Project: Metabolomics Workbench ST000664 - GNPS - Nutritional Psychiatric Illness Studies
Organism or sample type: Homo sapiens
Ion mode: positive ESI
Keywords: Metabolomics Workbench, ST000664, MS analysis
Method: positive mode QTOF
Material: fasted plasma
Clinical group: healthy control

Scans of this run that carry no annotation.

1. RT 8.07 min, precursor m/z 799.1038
|| m/z || 相対強度 ||
|| 184.0742 || 263 ||
|| 217.0178 || 569 ||
|| 411.0459 || 999 ||
|| 587.0596 || 69 ||
|| 605.0751 || 329 ||
|| 617.5058 || 37 ||
|| 780.6505 || 58 ||
|| 780.6887 || 41 ||
|| 781.0976 || 37 ||
|| 799.1010 || 209 ||

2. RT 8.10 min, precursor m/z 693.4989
|| m/z || 相対強度 ||
|| 236.2356 || 217 ||
|| 295.1999 || 93 ||
|| 321.2101 || 504 ||
|| 339.2259 || 100 ||
|| 377.2345 || 183 ||
|| 395.2526 || 46 ||
|| 558.5475 || 61 ||
|| 576.5727 || 941 ||
|| 594.5771 || 266 ||
|| 633.4748 || 999 ||

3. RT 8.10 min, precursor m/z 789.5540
|| m/z || 相対強度 ||
|| 116.9686 || 54 ||
|| 134.9814 || 13 ||
|| 184.0739 || 570 ||
|| 185.0776 || 66 ||
|| 186.0778 || 22 ||
|| 195.0370 || 999 ||
|| 196.0426 || 16 ||
|| 771.6635 || 12 ||
|| 787.1735 || 11 ||
|| 789.5474 || 153 ||

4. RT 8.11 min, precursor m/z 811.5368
|| m/z || 相対強度 ||
|| 184.0738 || 322 ||
|| 217.0181 || 377 ||
|| 262.2527 || 78 ||
|| 263.2578 || 49 ||
|| 613.6118 || 69 ||
|| 617.5079 || 999 ||
|| 630.6166 || 40 ||
|| 631.6194 || 182 ||
|| 752.5801 || 91 ||
|| 793.6710 || 553 ||

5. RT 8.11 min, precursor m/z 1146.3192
|| m/z || 相対強度 ||
|| 281.0526 || 26 ||
|| 341.0165 || 25 ||
|| 355.0702 || 112 ||
|| 371.1003 || 111 ||
|| 429.0863 || 87 ||
|| 445.1204 || 94 ||
|| 503.1081 || 37 ||
|| 519.1376 || 19 ||
|| 1111.2852 || 102 ||
|| 1146.3197 || 999 ||

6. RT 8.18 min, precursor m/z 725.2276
|| m/z || 相対強度 ||
|| 59.0631 || 184 ||
|| 427.0153 || 219 ||
|| 603.0081 || 110 ||
|| 603.0492 || 76 ||
|| 621.0316 || 410 ||
|| 643.4974 || 145 ||
|| 643.5237 || 390 ||
|| 643.5806 || 52 ||
|| 722.8962 || 69 ||
|| 725.2234 || 999 ||

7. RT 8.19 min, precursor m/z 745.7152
|| m/z || 相対強度 ||
|| 184.0731 || 41 ||
|| 262.2530 || 140 ||
|| 264.2675 || 61 ||
|| 280.2621 || 25 ||
|| 598.5856 || 15 ||
|| 604.5356 || 36 ||
|| 610.5927 || 89 ||
|| 628.5963 || 999 ||
|| 646.6122 || 296 ||
|| 745.7144 || 212 ||

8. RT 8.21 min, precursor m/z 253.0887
|| m/z || 相対強度 ||
|| 59.0637 || 454 ||
|| 88.9378 || 30 ||
|| 114.9535 || 27 ||
|| 116.9688 || 742 ||
|| 134.9794 || 70 ||
|| 152.9888 || 31 ||
|| 195.0372 || 999 ||
|| 253.0919 || 98 ||

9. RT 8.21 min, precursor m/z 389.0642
|| m/z || 相対強度 ||
|| 116.9684 || 271 ||
|| 134.9790 || 45 ||
|| 152.9897 || 17 ||
|| 195.0361 || 999 ||
|| 329.0070 || 14 ||
|| 371.0548 || 198 ||
|| 389.0629 || 67 ||

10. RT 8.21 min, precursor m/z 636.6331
|| m/z || 相対強度 ||
|| 59.0630 || 188 ||
|| 264.2698 || 96 ||
|| 282.2963 || 43 ||
|| 296.2960 || 39 ||
|| 337.2713 || 206 ||
|| 339.2920 || 171 ||
|| 601.5165 || 446 ||
|| 618.6100 || 188 ||
|| 619.5184 || 117 ||
|| 636.6343 || 999 ||

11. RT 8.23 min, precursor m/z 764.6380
|| m/z || 相対強度 ||
|| 184.0716 || 119 ||
|| 282.2765 || 120 ||
|| 465.3618 || 107 ||
|| 467.3729 || 377 ||
|| 491.3716 || 732 ||
|| 493.3711 || 126 ||
|| 575.5038 || 662 ||
|| 579.5221 || 999 ||
|| 579.5482 || 467 ||
|| 704.5229 || 124 ||

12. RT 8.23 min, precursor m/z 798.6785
|| m/z || 相対強度 ||
|| 250.2524 || 68 ||
|| 264.2676 || 199 ||
|| 411.0434 || 36 ||
|| 600.6003 || 141 ||
|| 602.6188 || 24 ||
|| 618.6144 || 476 ||
|| 636.6254 || 63 ||
|| 739.5556 || 38 ||
|| 780.6653 || 999 ||
|| 798.6692 || 611 ||

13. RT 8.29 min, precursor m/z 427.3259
|| m/z || 相対強度 ||
|| 118.9208 || 29 ||
|| 162.9482 || 170 ||
|| 222.0207 || 47 ||
|| 233.0077 || 23 ||
|| 264.2693 || 140 ||
|| 406.3325 || 31 ||
|| 412.3308 || 24 ||
|| 418.3239 || 280 ||
|| 418.8263 || 24 ||
|| 427.3283 || 999 ||

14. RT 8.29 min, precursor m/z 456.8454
|| m/z || 相対強度 ||
|| 162.9454 || 132 ||
|| 264.2602 || 61 ||
|| 264.2731 || 67 ||
|| 314.9871 || 123 ||
|| 396.9823 || 307 ||
|| 418.3174 || 338 ||
|| 426.3484 || 65 ||
|| 427.3253 || 999 ||
|| 427.8298 || 268 ||
|| 436.3323 || 65 ||

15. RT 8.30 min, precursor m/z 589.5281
|| m/z || 相対強度 ||
|| 59.0630 || 548 ||
|| 59.0891 || 32 ||
|| 109.1130 || 24 ||
|| 369.3590 || 45 ||
|| 370.3539 || 275 ||
|| 554.5334 || 44 ||
|| 572.4818 || 34 ||
|| 589.5260 || 999 ||

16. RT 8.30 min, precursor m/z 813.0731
|| m/z || 相対強度 ||
|| 184.0727 || 999 ||
|| 627.5305 || 30 ||
|| 632.6231 || 65 ||
|| 778.6080 || 45 ||
|| 787.6675 || 55 ||
|| 788.6594 || 61 ||
|| 794.6734 || 120 ||
|| 795.6836 || 62 ||
|| 809.6464 || 45 ||
|| 810.6191 || 82 ||

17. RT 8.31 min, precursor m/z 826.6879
|| m/z || 相対強度 ||
|| 184.0738 || 259 ||
|| 654.6130 || 157 ||
|| 655.6170 || 23 ||
|| 778.6067 || 345 ||
|| 779.6112 || 36 ||
|| 815.6953 || 999 ||
|| 816.6964 || 139 ||

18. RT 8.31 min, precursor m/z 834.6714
|| m/z || 相対強度 ||
|| 184.0746 || 23 ||
|| 361.2727 || 65 ||
|| 474.3714 || 54 ||
|| 614.6215 || 33 ||
|| 632.6312 || 50 ||
|| 693.6097 || 50 ||
|| 776.6543 || 56 ||
|| 794.5722 || 9 ||
|| 805.1353 || 46 ||
|| 834.6646 || 999 ||

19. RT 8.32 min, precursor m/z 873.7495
|| m/z || 相対強度 ||
|| 184.0744 || 172 ||
|| 813.0790 || 10 ||
|| 815.6937 || 999 ||
|| 873.7481 || 136 ||

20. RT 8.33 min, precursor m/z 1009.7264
|| m/z || 相対強度 ||
|| 184.0742 || 131 ||
|| 815.6964 || 999 ||
|| 1009.7232 || 221 ||

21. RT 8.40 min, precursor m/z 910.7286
|| m/z || 相対強度 ||
|| 184.0741 || 84 ||
|| 432.3488 || 15 ||
|| 492.3725 || 105 ||
|| 850.6395 || 33 ||
|| 852.6771 || 999 ||

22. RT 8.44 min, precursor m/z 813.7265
|| m/z || 相対強度 ||
|| 184.0733 || 118 ||
|| 264.2681 || 152 ||
|| 265.2715 || 98 ||
|| 603.6253 || 20 ||
|| 615.6228 || 132 ||
|| 617.6384 || 23 ||
|| 632.6268 || 79 ||
|| 633.6331 || 448 ||
|| 651.6427 || 65 ||
|| 795.6843 || 999 ||

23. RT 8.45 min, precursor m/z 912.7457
|| m/z || 相対強度 ||
|| 184.0731 || 74 ||
|| 633.6391 || 51 ||
|| 658.9987 || 23 ||
|| 793.6199 || 53 ||
|| 795.6851 || 127 ||
|| 813.6959 || 43 ||
|| 851.6963 || 29 ||
|| 852.6926 || 510 ||
|| 853.6902 || 30 ||
|| 854.6921 || 999 ||

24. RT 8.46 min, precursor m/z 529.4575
|| m/z || 相対強度 ||
|| 147.0429 || 200 ||
|| 165.0545 || 212 ||
|| 203.1061 || 144 ||
|| 221.1165 || 276 ||
|| 259.1673 || 379 ||
|| 277.1785 || 58 ||
|| 335.1292 || 117 ||
|| 335.2310 || 111 ||
|| 473.3989 || 163 ||
|| 529.4571 || 999 ||

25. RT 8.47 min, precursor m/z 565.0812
|| m/z || 相対強度 ||
|| 116.9686 || 27 ||
|| 195.0361 || 246 ||
|| 268.9520 || 39 ||
|| 295.0029 || 10 ||
|| 310.9939 || 46 ||
|| 329.0057 || 115 ||
|| 353.0425 || 42 ||
|| 371.0538 || 999 ||
|| 565.0825 || 95 ||

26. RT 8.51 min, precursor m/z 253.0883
|| m/z || 相対強度 ||
|| 59.0637 || 454 ||
|| 88.9385 || 28 ||
|| 114.9537 || 30 ||
|| 116.9690 || 705 ||
|| 134.9778 || 68 ||
|| 152.9896 || 25 ||
|| 195.0370 || 999 ||
|| 253.0900 || 124 ||

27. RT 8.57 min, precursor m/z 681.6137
|| m/z || 相対強度 ||
|| 59.0631 || 999 ||
|| 60.0655 || 69 ||
|| 384.3154 || 98 ||
|| 496.2693 || 113 ||
|| 552.3270 || 153 ||
|| 576.5092 || 71 ||
|| 605.6028 || 265 ||
|| 608.3961 || 127 ||
|| 623.6067 || 92 ||
|| 664.4540 || 654 ||

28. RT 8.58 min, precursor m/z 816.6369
|| m/z || 相対強度 ||
|| 116.9681 || 41 ||
|| 184.0737 || 999 ||
|| 185.0760 || 137 ||
|| 195.0362 || 732 ||
|| 604.6022 || 34 ||
|| 758.5657 || 33 ||
|| 798.6960 || 37 ||
|| 814.0726 || 29 ||

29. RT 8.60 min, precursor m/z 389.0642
|| m/z || 相対強度 ||
|| 116.9689 || 270 ||
|| 134.9789 || 46 ||
|| 152.9891 || 23 ||
|| 195.0366 || 999 ||
|| 329.0078 || 13 ||
|| 371.0533 || 209 ||
|| 389.0632 || 69 ||

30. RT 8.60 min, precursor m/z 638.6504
|| m/z || 相対強度 ||
|| 59.0633 || 58 ||
|| 265.2545 || 53 ||
|| 278.2748 || 39 ||
|| 298.3145 || 41 ||
|| 339.2887 || 716 ||
|| 603.5305 || 999 ||
|| 620.6271 || 353 ||
|| 621.3099 || 201 ||
|| 621.5942 || 44 ||
|| 638.6450 || 799 ||

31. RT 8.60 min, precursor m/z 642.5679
|| m/z || 相対強度 ||
|| 313.2737 || 94 ||
|| 340.2876 || 53 ||
|| 341.3030 || 75 ||
|| 343.3145 || 44 ||
|| 369.2965 || 50 ||
|| 369.3313 || 124 ||
|| 383.3144 || 43 ||
|| 397.3311 || 45 ||
|| 607.5615 || 999 ||
|| 642.5718 || 390 ||

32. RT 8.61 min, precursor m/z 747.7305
|| m/z || 相対強度 ||
|| 262.2512 || 152 ||
|| 264.2679 || 50 ||
|| 280.2598 || 20 ||
|| 431.3346 || 19 ||
|| 600.6036 || 23 ||
|| 612.6033 || 85 ||
|| 612.6359 || 17 ||
|| 630.6143 || 999 ||
|| 648.6256 || 251 ||
|| 747.7314 || 215 ||

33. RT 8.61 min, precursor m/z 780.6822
|| m/z || 相対強度 ||
|| 100.1137 || 76 ||
|| 361.2688 || 22 ||
|| 507.3984 || 39 ||
|| 597.4778 || 83 ||
|| 720.5755 || 181 ||
|| 721.4644 || 23 ||
|| 721.4849 || 65 ||
|| 745.6128 || 68 ||
|| 763.6276 || 32 ||
|| 780.6729 || 999 ||

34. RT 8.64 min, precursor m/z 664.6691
|| m/z || 相対強度 ||
|| 59.0633 || 152 ||
|| 278.2819 || 41 ||
|| 279.2870 || 55 ||
|| 280.2922 || 27 ||
|| 370.3520 || 14 ||
|| 608.3880 || 22 ||
|| 628.6266 || 31 ||
|| 629.5446 || 43 ||
|| 646.6370 || 277 ||
|| 664.6677 || 999 ||

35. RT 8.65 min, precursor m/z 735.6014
|| m/z || 相対強度 ||
|| 184.0745 || 70 ||
|| 262.2515 || 227 ||
|| 278.2849 || 191 ||
|| 600.6050 || 166 ||
|| 612.6010 || 84 ||
|| 618.6101 || 771 ||
|| 630.6129 || 999 ||
|| 636.6224 || 290 ||
|| 648.6102 || 133 ||
|| 648.6350 || 260 ||

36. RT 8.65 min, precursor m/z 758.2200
|| m/z || 相対強度 ||
|| 184.0739 || 48 ||
|| 221.0836 || 41 ||
|| 281.0508 || 190 ||
|| 326.9677 || 19 ||
|| 341.0151 || 92 ||
|| 355.0699 || 58 ||
|| 415.0350 || 61 ||
|| 429.0850 || 98 ||
|| 503.1045 || 133 ||
|| 758.2175 || 999 ||

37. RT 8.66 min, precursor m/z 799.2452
|| m/z || 相対強度 ||
|| 59.0630 || 52 ||
|| 184.0738 || 19 ||
|| 217.0180 || 591 ||
|| 393.0345 || 27 ||
|| 411.0456 || 999 ||
|| 587.0553 || 55 ||
|| 605.0668 || 356 ||
|| 781.0930 || 19 ||
|| 799.2374 || 547 ||

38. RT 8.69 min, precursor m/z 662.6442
|| m/z || 相対強度 ||
|| 264.2663 || 16 ||
|| 266.2842 || 37 ||
|| 278.2836 || 424 ||
|| 296.2932 || 72 ||
|| 614.6189 || 26 ||
|| 626.6193 || 119 ||
|| 644.6301 || 999 ||
|| 662.6381 || 322 ||

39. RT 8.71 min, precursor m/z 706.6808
|| m/z || 相対強度 ||
|| 59.0629 || 99 ||
|| 333.2792 || 112 ||
|| 339.2887 || 82 ||
|| 385.3441 || 40 ||
|| 407.3184 || 24 ||
|| 630.6057 || 37 ||
|| 671.5556 || 82 ||
|| 689.5549 || 69 ||
|| 689.5870 || 33 ||
|| 706.6752 || 999 ||

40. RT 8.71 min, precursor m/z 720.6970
|| m/z || 相対強度 ||
|| 59.0630 || 91 ||
|| 369.3525 || 15 ||
|| 370.3544 || 10 ||
|| 579.5300 || 124 ||
|| 605.5514 || 8 ||
|| 621.6245 || 10 ||
|| 633.6346 || 27 ||
|| 644.6294 || 43 ||
|| 662.6256 || 9 ||
|| 720.6923 || 999 ||

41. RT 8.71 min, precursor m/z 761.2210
|| m/z || 相対強度 ||
|| 184.0737 || 489 ||
|| 185.0805 || 75 ||
|| 281.0503 || 89 ||
|| 283.0410 || 79 ||
|| 337.2714 || 67 ||
|| 356.0707 || 66 ||
|| 613.0806 || 61 ||
|| 644.6105 || 60 ||
|| 644.6476 || 182 ||
|| 761.2126 || 999 ||

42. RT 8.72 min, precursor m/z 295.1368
|| m/z || 相対強度 ||
|| 59.0635 || 12 ||
|| 114.9510 || 12 ||
|| 116.9684 || 546 ||
|| 117.9744 || 22 ||
|| 134.9788 || 69 ||
|| 152.9874 || 23 ||
|| 195.0361 || 999 ||
|| 196.0393 || 81 ||
|| 237.0828 || 901 ||
|| 295.1390 || 43 ||

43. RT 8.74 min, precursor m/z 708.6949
|| m/z || 相対強度 ||
|| 59.0638 || 104 ||
|| 386.3401 || 22 ||
|| 387.3594 || 23 ||
|| 549.4812 || 63 ||
|| 579.5208 || 42 ||
|| 579.5823 || 18 ||
|| 673.5636 || 54 ||
|| 691.4844 || 38 ||
|| 691.5486 || 23 ||
|| 708.6949 || 999 ||

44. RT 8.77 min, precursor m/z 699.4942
|| m/z || 相対強度 ||
|| 243.2103 || 30 ||
|| 295.2306 || 34 ||
|| 369.3498 || 699 ||
|| 370.3533 || 999 ||
|| 564.4792 || 40 ||
|| 579.5290 || 163 ||
|| 601.5153 || 175 ||
|| 646.5509 || 43 ||
|| 664.5731 || 151 ||
|| 699.4886 || 939 ||

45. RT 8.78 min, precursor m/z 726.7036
|| m/z || 相対強度 ||
|| 59.0641 || 766 ||
|| 369.3647 || 545 ||
|| 370.3540 || 999 ||
|| 371.3514 || 755 ||
|| 453.3753 || 431 ||
|| 621.6584 || 303 ||
|| 639.6382 || 342 ||
|| 664.6251 || 627 ||
|| 668.6111 || 419 ||
|| 709.6356 || 432 ||

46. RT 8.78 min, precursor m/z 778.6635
|| m/z || 相対強度 ||
|| 100.1150 || 48 ||
|| 209.0170 || 39 ||
|| 221.0463 || 115 ||
|| 237.0423 || 40 ||
|| 473.3286 || 127 ||
|| 725.5871 || 47 ||
|| 743.6230 || 485 ||
|| 760.7542 || 77 ||
|| 761.6345 || 54 ||
|| 778.6648 || 999 ||

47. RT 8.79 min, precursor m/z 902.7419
|| m/z || 相対強度 ||
|| 293.2125 || 183 ||
|| 575.4969 || 565 ||
|| 603.4567 || 129 ||
|| 605.4741 || 577 ||
|| 629.4734 || 999 ||
|| 631.4885 || 94 ||
|| 843.6351 || 61 ||
|| 867.7078 || 106 ||
|| 885.6926 || 115 ||
|| 885.7269 || 71 ||

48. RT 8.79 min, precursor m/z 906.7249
|| m/z || 相対強度 ||
|| 184.0739 || 86 ||
|| 277.2175 || 14 ||
|| 491.3748 || 29 ||
|| 577.5181 || 64 ||
|| 589.4791 || 85 ||
|| 615.4958 || 106 ||
|| 747.6072 || 70 ||
|| 853.7273 || 20 ||
|| 871.7286 || 115 ||
|| 906.7377 || 999 ||

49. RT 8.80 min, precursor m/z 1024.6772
|| m/z || 相対強度 ||
|| 195.0343 || 520 ||
|| 371.0581 || 778 ||
|| 389.0662 || 999 ||
|| 445.3622 || 98 ||
|| 830.6891 || 286 ||
|| 947.5413 || 96 ||
|| 964.6520 || 120 ||
|| 980.5807 || 97 ||
|| 1006.6899 || 98 ||
|| 1024.6700 || 479 ||

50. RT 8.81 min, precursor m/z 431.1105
|| m/z || 相対強度 ||
|| 116.9678 || 165 ||
|| 134.9780 || 40 ||
|| 152.9886 || 11 ||
|| 195.0352 || 768 ||
|| 237.0823 || 999 ||
|| 431.1079 || 90 ||

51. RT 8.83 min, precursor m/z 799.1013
|| m/z || 相対強度 ||
|| 217.0185 || 569 ||
|| 393.0396 || 31 ||
|| 411.0469 || 999 ||
|| 587.0581 || 81 ||
|| 605.0706 || 341 ||
|| 781.0586 || 10 ||
|| 781.0861 || 17 ||
|| 799.1036 || 203 ||

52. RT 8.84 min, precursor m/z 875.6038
|| m/z || 相対強度 ||
|| 116.9699 || 33 ||
|| 184.0753 || 59 ||
|| 195.0374 || 742 ||
|| 196.0420 || 62 ||
|| 681.5807 || 34 ||
|| 690.6534 || 75 ||
|| 816.5913 || 37 ||
|| 817.6201 || 29 ||
|| 858.5312 || 53 ||
|| 875.6029 || 999 ||

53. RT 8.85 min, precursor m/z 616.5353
|| m/z || 相対強度 ||
|| 147.1165 || 25 ||
|| 161.1328 || 31 ||
|| 189.1693 || 36 ||
|| 203.1865 || 48 ||
|| 243.2091 || 23 ||
|| 257.2231 || 24 ||
|| 287.2652 || 44 ||
|| 369.3536 || 999 ||
|| 599.4232 || 27 ||
|| 599.5001 || 27 ||

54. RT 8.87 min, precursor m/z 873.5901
|| m/z || 相対強度 ||
|| 59.0632 || 35 ||
|| 116.9686 || 49 ||
|| 184.0727 || 178 ||
|| 185.0764 || 33 ||
|| 195.0362 || 999 ||
|| 253.0924 || 54 ||
|| 711.7065 || 28 ||
|| 811.6256 || 23 ||
|| 815.7332 || 22 ||
|| 873.5905 || 994 ||

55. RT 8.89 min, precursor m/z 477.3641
|| m/z || 相対強度 ||
|| 59.0630 || 744 ||
|| 59.0695 || 143 ||
|| 195.0364 || 376 ||
|| 314.9816 || 331 ||
|| 337.2425 || 342 ||
|| 389.0712 || 184 ||
|| 419.2864 || 191 ||
|| 447.8361 || 98 ||
|| 460.2756 || 999 ||
|| 477.3602 || 610 ||

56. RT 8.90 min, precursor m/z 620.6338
|| m/z || 相対強度 ||
|| 232.9851 || 7 ||
|| 266.2840 || 224 ||
|| 284.2931 || 36 ||
|| 354.3720 || 91 ||
|| 427.0067 || 15 ||
|| 537.2374 || 7 ||
|| 602.6190 || 341 ||
|| 603.5925 || 6 ||
|| 618.6483 || 5 ||
|| 620.6302 || 999 ||

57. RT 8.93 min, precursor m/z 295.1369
|| m/z || 相対強度 ||
|| 59.0644 || 14 ||
|| 88.9385 || 14 ||
|| 114.9546 || 22 ||
|| 116.9685 || 563 ||
|| 134.9796 || 79 ||
|| 152.9906 || 28 ||
|| 195.0364 || 999 ||
|| 196.0403 || 100 ||
|| 237.0841 || 984 ||
|| 295.1337 || 42 ||

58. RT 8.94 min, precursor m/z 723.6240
|| m/z || 相対強度 ||
|| 59.0631 || 133 ||
|| 264.2685 || 101 ||
|| 323.2318 || 64 ||
|| 370.3531 || 70 ||
|| 580.3586 || 73 ||
|| 608.5817 || 129 ||
|| 632.6133 || 69 ||
|| 632.6343 || 113 ||
|| 706.5012 || 999 ||
|| 723.6149 || 946 ||

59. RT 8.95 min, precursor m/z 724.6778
|| m/z || 相対強度 ||
|| 59.0627 || 165 ||
|| 100.1115 || 213 ||
|| 361.2694 || 192 ||
|| 369.3524 || 999 ||
|| 432.3426 || 201 ||
|| 432.3600 || 199 ||
|| 621.0367 || 145 ||
|| 633.6277 || 289 ||
|| 707.5014 || 625 ||
|| 707.5343 || 192 ||

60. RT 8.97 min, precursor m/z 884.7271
|| m/z || 相対強度 ||
|| 184.0734 || 32 ||
|| 573.4873 || 68 ||
|| 587.4653 || 107 ||
|| 589.4764 || 49 ||
|| 597.4881 || 35 ||
|| 599.5064 || 43 ||
|| 611.4730 || 24 ||
|| 613.4798 || 68 ||
|| 867.7059 || 213 ||
|| 884.7184 || 999 ||
